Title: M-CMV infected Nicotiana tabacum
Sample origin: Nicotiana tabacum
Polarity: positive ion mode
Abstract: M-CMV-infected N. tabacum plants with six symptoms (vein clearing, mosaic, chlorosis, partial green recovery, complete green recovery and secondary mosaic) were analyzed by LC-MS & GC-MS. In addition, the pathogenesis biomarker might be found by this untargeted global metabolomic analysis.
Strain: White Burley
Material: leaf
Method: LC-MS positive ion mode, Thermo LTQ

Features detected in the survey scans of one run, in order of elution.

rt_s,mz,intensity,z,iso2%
295,462.3,1.7e4,-,-
295,547.5,1.7e4,-,-
295,724.1,1.6e4,-,-
295,540.1,1.4e4,-,-
296,223.2,6.0e4,-,-
296,524.2,4.7e4,-,-
296,307.4,2.9e4,-,-
296,506.8,2.7e4,-,-
296,129.0,1.9e4,-,-
296,189.1,1.8e4,-,-
296,408.2,1.4e4,-,-
296,529.6,5.7e4,1,-
296,94.2,3.2e4,-,-
296,878.1,1.3e4,-,-
296,195.1,5.0e4,-,-
296,761.8,5.0e4,-,-
296,730.8,2.7e4,-,-
296,536.2,2.4e4,-,-
296,861.6,2.2e4,-,-
296,194.3,2.1e4,-,-
296,374.2,1.9e4,-,-
296,386.3,1.9e4,-,-
296,621.3,1.9e4,-,-
296,501.6,1.5e4,-,-
296,764.8,1.4e4,-,-
296,729.6,1.3e4,-,-
296,503.4,1.3e4,-,-
296,688.3,1.3e4,-,-
297,773.8,6.7e4,1,-
297,313.3,2.8e4,-,-
297,418.3,2.3e4,-,-
297,122.1,2.1e4,-,-
297,794.6,2.0e4,-,-
297,423.4,1.7e4,-,-
297,879.1,1.4e4,-,-
297,419.2,1.4e4,-,-
297,689.7,1.3e4,-,-
297,789.7,6.3e4,-,-
297,739.6,4.1e4,1,-
297,446.2,2.9e4,-,-
